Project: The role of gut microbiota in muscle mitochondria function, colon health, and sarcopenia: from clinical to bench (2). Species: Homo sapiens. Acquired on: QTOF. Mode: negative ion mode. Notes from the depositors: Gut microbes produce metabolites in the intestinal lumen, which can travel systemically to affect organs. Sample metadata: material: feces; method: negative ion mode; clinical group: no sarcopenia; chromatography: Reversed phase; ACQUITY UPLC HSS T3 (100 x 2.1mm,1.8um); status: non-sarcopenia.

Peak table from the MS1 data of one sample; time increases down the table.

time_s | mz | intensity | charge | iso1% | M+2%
766 | 472.771 | 3.8e2 | - | - | -
766 | 195.877 | 3.4e2 | - | - | -
766 | 270.829 | 8.3e2 | - | - | -
767 | 272.827 | 4.4e2 | - | - | -
767 | 346.814 | 4.4e2 | - | - | -
767 | 250.846 | 4.0e2 | - | - | -
768 | 503.701 | 6.1e2 | - | - | -
768 | 287.831 | 4.7e2 | - | - | -
768 | 172.881 | 2.7e2 | - | - | -
769 | 345.808 | 3.7e2 | - | - | -
769 | 406.743 | 3.0e2 | - | - | -
770 | 238.889 | 7.5e2 | - | - | -
770 | 983.990 | 3.5e2 | - | - | -
771 | 389.769 | 6.7e2 | - | - | -
772 | 180.831 | 4.3e2 | - | - | -
772 | 981.016 | 2.3e2 | - | - | -
772 | 384.760 | 4.7e2 | - | - | -
773 | 393.892 | 2.9e2 | - | - | -
773 | 405.827 | 2.7e2 | - | - | -
773 | 1036.991 | 2.5e2 | - | - | -
773 | 367.788 | 5.8e2 | - | - | -
774 | 329.841 | 6.5e2 | - | - | -
774 | 249.839 | 4.3e2 | - | - | -
774 | 245.843 | 3.6e2 | - | - | -
774 | 95.952 | 3.4e2 | - | - | -
774 | 223.822 | 2.5e2 | - | - | -
775 | 221.826 | 4.0e2 | - | - | -
775 | 226.824 | 3.2e2 | - | - | -
775 | 99.910 | 3.2e2 | - | - | -
775 | 196.810 | 2.8e2 | - | - | -
777 | 265.919 | 3.1e2 | - | - | -
777 | 981.015 | 3.0e2 | - | - | -
778 | 118.942 | 3.3e2 | - | - | -
778 | 245.866 | 6.1e2 | - | - | -
779 | 405.828 | 2.6e2 | - | - | -
781 | 113.989 | 3.3e2 | - | - | -
782 | 181.937 | 3.4e2 | - | - | -
782 | 255.232 | 2.9e2 | - | - | -
783 | 167.905 | 3.6e2 | - | - | -
783 | 243.844 | 3.1e2 | - | - | -
784 | 203.858 | 4.2e2 | - | - | -
785 | 257.819 | 4.3e2 | - | - | -
785 | 245.864 | 5.8e2 | - | - | -
788 | 249.843 | 3.4e2 | - | - | -
788 | 363.941 | 2.9e2 | - | - | -
788 | 172.881 | 2.7e2 | - | - | -
789 | 305.797 | 5.9e2 | - | - | -
790 | 255.822 | 3.5e2 | - | - | -
790 | 209.949 | 2.9e2 | - | - | -
791 | 113.989 | 2.9e2 | - | - | -
792 | 223.822 | 3.8e2 | - | - | -
792 | 255.232 | 3.1e2 | - | - | -
793 | 283.265 | 3.0e2 | - | - | -
793 | 217.862 | 2.5e2 | - | - | -
794 | 178.962 | 3.4e2 | - | - | -
794 | 87.926 | 2.7e2 | - | - | -
794 | 245.867 | 8.4e2 | - | - | -
795 | 257.924 | 2.7e2 | - | - | -
795 | 183.877 | 3.8e2 | - | - | -
796 | 59.015 | 3.8e2 | - | - | -
798 | 207.967 | 3.1e2 | - | - | -
798 | 393.892 | 2.6e2 | - | - | -
799 | 208.930 | 2.8e2 | - | - | -
799 | 255.232 | 3.2e2 | - | - | -
799 | 87.926 | 3.0e2 | - | - | -
800 | 195.768 | 4.2e2 | - | - | -
800 | 200.945 | 3.6e2 | - | - | -
801 | 168.913 | 3.4e2 | - | - | -
801 | 326.754 | 3.1e2 | - | - | -
804 | 247.866 | 3.2e2 | - | - | -
804 | 183.878 | 2.9e2 | - | - | -
804 | 257.819 | 4.4e2 | - | - | -
805 | 981.015 | 3.7e2 | - | - | -
805 | 208.931 | 3.0e2 | - | - | -
806 | 203.857 | 3.3e2 | - | - | -
806 | 195.907 | 2.5e2 | - | - | -
807 | 181.937 | 3.6e2 | - | - | -
808 | 223.823 | 2.7e2 | - | - | -
810 | 147.946 | 2.6e2 | - | - | -
812 | 204.863 | 3.0e2 | - | - | -
812 | 305.798 | 3.4e2 | - | - | -
813 | 217.860 | 2.6e2 | - | - | -
813 | 267.938 | 4.3e2 | - | - | -
814 | 195.906 | 4.2e2 | - | - | -
815 | 393.892 | 3.2e2 | - | - | -
816 | 207.967 | 3.5e2 | - | - | -
817 | 117.020 | 3.4e2 | - | - | -
819 | 117.929 | 2.3e2 | - | - | -
820 | 139.873 | 3.1e2 | - | - | -
821 | 119.947 | 4.0e2 | - | - | -
821 | 185.876 | 3.6e2 | - | - | -
821 | 393.891 | 3.2e2 | - | - | -
822 | 180.830 | 2.9e2 | - | - | -
825 | 178.951 | 4.1e2 | - | - | -
826 | 117.019 | 2.6e2 | - | - | -
828 | 87.926 | 2.8e2 | - | - | -
829 | 393.893 | 2.5e2 | - | - | -
831 | 139.872 | 2.7e2 | - | - | -
831 | 194.956 | 3.1e2 | - | - | -
832 | 150.938 | 2.8e2 | - | - | -
833 | 158.847 | 3.3e2 | - | - | -
833 | 195.906 | 2.7e2 | - | - | -
834 | 204.863 | 3.1e2 | - | - | -
835 | 217.860 | 2.8e2 | - | - | -
835 | 115.040 | 2.9e2 | - | - | -
